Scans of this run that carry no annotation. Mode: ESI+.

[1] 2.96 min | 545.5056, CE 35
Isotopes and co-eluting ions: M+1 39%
Main peaks (> 10 %): 545.505 | Other peaks (≤ 10 %): 527.495	349.285

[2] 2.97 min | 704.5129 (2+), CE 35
Main peaks (> 10 %): 173.465	173.455	706.500	965.550	133.086	921.525	1174.807	1085.759	877.501	267.036

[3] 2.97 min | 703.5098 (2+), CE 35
Main peaks (> 10 %): 133.086	177.112	221.139	173.463	341.343	695.497	703.508	199.126 | Other peaks (≤ 10 %): 1168.850	385.369

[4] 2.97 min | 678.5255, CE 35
Main peaks (> 10 %): 678.533	128.144	184.073 | Other peaks (≤ 10 %): 277.217	424.343	434.327	331.190	124.107	88.059	119.054

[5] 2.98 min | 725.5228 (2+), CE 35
Main peaks (> 10 %): 173.462	133.086	177.112	221.139	199.125	341.342	134.090	718.008	1213.873	717.509

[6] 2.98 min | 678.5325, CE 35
Main peaks (> 10 %): 678.533	128.143	184.074 | Other peaks (≤ 10 %): 215.898	226.023	380.009	119.077	275.802	508.355	173.021

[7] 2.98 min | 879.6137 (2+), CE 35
Main peaks (> 10 %): 881.616	173.465	173.455	806.057 | Other peaks (≤ 10 %): 1688.399	802.548	1285.355	540.089	491.636	209.386

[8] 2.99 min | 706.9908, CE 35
Main peaks (> 10 %): 173.463	173.454	375.595	654.628	89.060	251.412	288.618	94.325	201.517	262.457

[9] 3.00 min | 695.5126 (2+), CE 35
Main peaks (> 10 %): 173.461	1344.951	133.086	147.355	1345.960	147.365	177.112	147.376	944.403	147.345

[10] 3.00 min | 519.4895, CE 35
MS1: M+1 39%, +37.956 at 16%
Main peaks (> 10 %): 519.490 | Other peaks (≤ 10 %): 501.480	89.060	133.086

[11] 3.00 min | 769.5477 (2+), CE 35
Main peaks (> 10 %): 173.461	133.086 | Other peaks (≤ 10 %): 221.139	177.112	216.211	1127.044	788.479	253.842	384.944	694.013

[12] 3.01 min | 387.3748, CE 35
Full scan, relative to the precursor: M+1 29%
Main peaks (> 10 %): 387.375	105.070 | Other peaks (≤ 10 %): 283.311	79.054

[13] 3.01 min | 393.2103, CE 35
Main peaks (> 10 %): 393.211	172.116	361.359	116.053	375.377	347.342	333.327	374.268	384.449	235.957

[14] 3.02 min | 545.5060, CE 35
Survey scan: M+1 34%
Main peaks (> 10 %): 545.505 | Other peaks (≤ 10 %): 527.495	349.286

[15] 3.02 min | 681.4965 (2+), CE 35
Main peaks (> 10 %): 133.086	177.112	173.465	173.455	221.139	673.483	341.343	175.097 | Other peaks (≤ 10 %): 1037.776	873.544

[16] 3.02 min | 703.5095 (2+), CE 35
Main peaks (> 10 %): 133.086	173.461	177.112	147.358	341.343	221.139	694.989	147.368	342.345	147.379

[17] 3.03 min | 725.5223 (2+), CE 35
Main peaks (> 10 %): 133.086	173.460	177.112	221.139	725.525	131.070	1257.895	1125.817	309.192 | Other peaks (≤ 10 %): 1212.867

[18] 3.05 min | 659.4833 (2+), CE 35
Main peaks (> 10 %): 133.086	173.462	177.112	221.139	341.343	131.070 | Other peaks (≤ 10 %): 117.091	385.370	283.176	175.097

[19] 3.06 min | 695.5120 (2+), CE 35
Main peaks (> 10 %): 173.459	1345.956	1344.953	133.086	177.112	1240.291	605.665	579.247	651.508	978.221

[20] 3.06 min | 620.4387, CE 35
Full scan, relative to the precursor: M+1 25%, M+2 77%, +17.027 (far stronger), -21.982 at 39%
Main peaks (> 10 %): 620.442	89.060	133.086	277.218	603.409 | Other peaks (≤ 10 %): 233.191

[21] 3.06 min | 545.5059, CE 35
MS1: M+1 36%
Main peaks (> 10 %): 545.505 | Other peaks (≤ 10 %): 527.495	349.286

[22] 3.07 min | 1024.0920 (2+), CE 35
Main peaks (> 10 %): 173.463	204.087	632.020	803.794	968.810	512.733	178.125	479.461	323.976	507.076

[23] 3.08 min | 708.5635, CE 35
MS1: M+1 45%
Main peaks (> 10 %): 86.097	231.172	405.352	663.513	495.272	433.348	550.426	227.202	344.258	663.456

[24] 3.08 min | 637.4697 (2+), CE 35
Main peaks (> 10 %): 173.457	133.086	177.112	173.466	633.812	461.193 | Other peaks (≤ 10 %): 272.419	238.510	295.815	300.737

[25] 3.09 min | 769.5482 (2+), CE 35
Main peaks (> 10 %): 173.458	133.086	177.112	341.343	173.467	385.369	221.138	769.558 | Other peaks (≤ 10 %): 1225.031	1337.134

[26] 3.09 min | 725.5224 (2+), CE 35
Main peaks (> 10 %): 173.461	133.086	177.113	221.139	916.567	199.125	243.152	725.524	175.097	776.080

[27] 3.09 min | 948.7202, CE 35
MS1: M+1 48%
Main peaks (> 10 %): 133.086	716.267	288.715	155.175	316.068	167.879	146.152	99.890

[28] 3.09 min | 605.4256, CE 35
Main peaks (> 10 %): 605.424 | Other peaks (≤ 10 %): 573.503	77.876	109.101	534.047	138.984	136.038	346.233	112.877	88.940

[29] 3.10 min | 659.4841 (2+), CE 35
Main peaks (> 10 %): 133.086	177.112	173.464	221.139	173.455	117.091	341.343	134.089	385.369 | Other peaks (≤ 10 %): 243.152

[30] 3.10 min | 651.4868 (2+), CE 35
Main peaks (> 10 %): 173.456	1256.904	1257.906	173.466	133.086	177.112	407.329	245.186	991.814	292.523

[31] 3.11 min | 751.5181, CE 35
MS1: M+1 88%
Main peaks (> 10 %): 751.519 | Other peaks (≤ 10 %): 720.118	616.140	323.660	443.703	115.979	88.027	93.894

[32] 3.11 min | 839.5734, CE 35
Main peaks (> 10 %): 227.201	461.476	153.158	145.875	137.033	146.893	115.943	102.951

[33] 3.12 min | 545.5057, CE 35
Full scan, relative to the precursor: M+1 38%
Main peaks (> 10 %): 545.505 | Other peaks (≤ 10 %): 527.494	349.286

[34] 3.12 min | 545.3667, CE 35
Main peaks (> 10 %): 527.495	349.286

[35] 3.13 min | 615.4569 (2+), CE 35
Main peaks (> 10 %): 133.086	177.112	173.460	221.139	199.126	117.091	784.489	992.745	341.341	385.369

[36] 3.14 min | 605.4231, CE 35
Main peaks (> 10 %): 605.424 | Other peaks (≤ 10 %): 439.335	140.851	207.890	317.937	436.269	157.128	390.887	215.142

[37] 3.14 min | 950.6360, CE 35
Main peaks (> 10 %): 259.170 | Other peaks (≤ 10 %): 203.107	219.174	644.559	364.836	521.308	286.102	188.083	250.849	197.128

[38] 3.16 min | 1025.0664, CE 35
Main peaks (> 10 %): 680.261	800.828	397.953	541.269	242.255	392.147

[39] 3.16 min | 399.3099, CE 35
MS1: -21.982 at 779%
Main peaks (> 10 %): 399.309	213.831	270.918	255.090 | Other peaks (≤ 10 %): 291.717	132.972	98.117

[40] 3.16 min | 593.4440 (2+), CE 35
Main peaks (> 10 %): 133.086	173.464	177.112	173.454	221.139	199.126	221.641	134.089	117.091	353.218

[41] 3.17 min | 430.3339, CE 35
Main peaks (> 10 %): 120.081	355.439	159.142	398.231	69.015	234.160

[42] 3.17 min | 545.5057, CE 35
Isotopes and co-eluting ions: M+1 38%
Main peaks (> 10 %): 545.505 | Other peaks (≤ 10 %): 527.494	349.286

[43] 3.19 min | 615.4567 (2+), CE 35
Main peaks (> 10 %): 133.086	173.456	177.112	173.466	221.139	715.609	598.464	341.343	155.099	723.437

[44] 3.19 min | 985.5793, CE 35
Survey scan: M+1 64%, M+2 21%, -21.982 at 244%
Main peaks (> 10 %): 985.579	914.541 | Other peaks (≤ 10 %): 801.457	654.389	868.535	755.452	608.384	491.326	912.526	653.407

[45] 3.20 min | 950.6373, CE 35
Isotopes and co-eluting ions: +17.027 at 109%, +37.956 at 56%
Main peaks (> 10 %): 259.170	699.295	465.970	379.159	684.094	203.107	787.099	403.466	548.030 | Other peaks (≤ 10 %): 617.373

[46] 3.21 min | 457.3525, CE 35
Main peaks (> 10 %): 457.352	447.309	92.083	122.122

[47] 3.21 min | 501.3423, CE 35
Main peaks (> 10 %): 501.340	105.070	265.276	474.408	97.897	412.018	217.162	384.297	118.134	105.916

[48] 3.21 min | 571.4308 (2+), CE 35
Main peaks (> 10 %): 133.086	177.112	221.139	428.263	173.464	199.126	117.091	635.385	652.413 | Other peaks (≤ 10 %): 341.342

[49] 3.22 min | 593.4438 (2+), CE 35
Main peaks (> 10 %): 133.086	173.458	177.112	221.139	992.750	341.343	450.276	993.751	243.153	948.720

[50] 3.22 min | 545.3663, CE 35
Main peaks (> 10 %): 527.495	349.286	545.369

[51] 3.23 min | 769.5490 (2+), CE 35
Main peaks (> 10 %): 133.086	173.460	177.112	769.550	221.139	1257.907	761.536	199.126	341.343	1301.936

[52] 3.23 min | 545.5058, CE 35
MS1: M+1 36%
Main peaks (> 10 %): 528.498	105.070 | Other peaks (≤ 10 %): 350.289	292.787

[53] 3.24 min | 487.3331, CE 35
Main peaks (> 10 %): 487.326	469.322	443.349	350.892	105.070	469.415	287.160	169.054	442.331	453.008

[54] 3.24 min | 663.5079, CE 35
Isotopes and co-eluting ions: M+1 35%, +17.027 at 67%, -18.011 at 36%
Main peaks (> 10 %): 86.096	447.359	495.266	217.155	419.365	439.205	564.440	607.391	551.328	327.079

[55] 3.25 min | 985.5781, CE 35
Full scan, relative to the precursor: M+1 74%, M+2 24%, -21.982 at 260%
Main peaks (> 10 %): 915.544	802.461	756.454	869.541	655.392	609.384	608.384	801.459	492.328	491.328

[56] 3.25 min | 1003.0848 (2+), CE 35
Main peaks (> 10 %): 1802.073	1803.078	173.464	204.087	186.076	173.455	1055.767	472.538	476.176	1535.725

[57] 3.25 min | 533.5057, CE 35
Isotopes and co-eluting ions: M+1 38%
Main peaks (> 10 %): 533.505 | Other peaks (≤ 10 %): 515.495

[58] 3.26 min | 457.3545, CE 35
Main peaks (> 10 %): 401.226	457.353	345.162	289.100	320.965	279.050	108.945	270.859

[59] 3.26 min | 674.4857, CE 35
Main peaks (> 10 %): 674.491	89.060	133.086	561.406	575.425 | Other peaks (≤ 10 %): 464.065	300.836	226.010	119.891

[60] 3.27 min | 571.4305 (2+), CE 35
Main peaks (> 10 %): 133.086	177.112	221.139	428.263	173.465	117.091	173.455	341.342	591.360	904.693

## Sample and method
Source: Homo sapiens
Instrument: Obitrap ID-X Tribrid
Time: 219 days post-mortem
Decomposition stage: Skeletonised
Method: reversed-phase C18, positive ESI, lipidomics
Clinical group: deceased body donor
Material: tibial bone
Dataset: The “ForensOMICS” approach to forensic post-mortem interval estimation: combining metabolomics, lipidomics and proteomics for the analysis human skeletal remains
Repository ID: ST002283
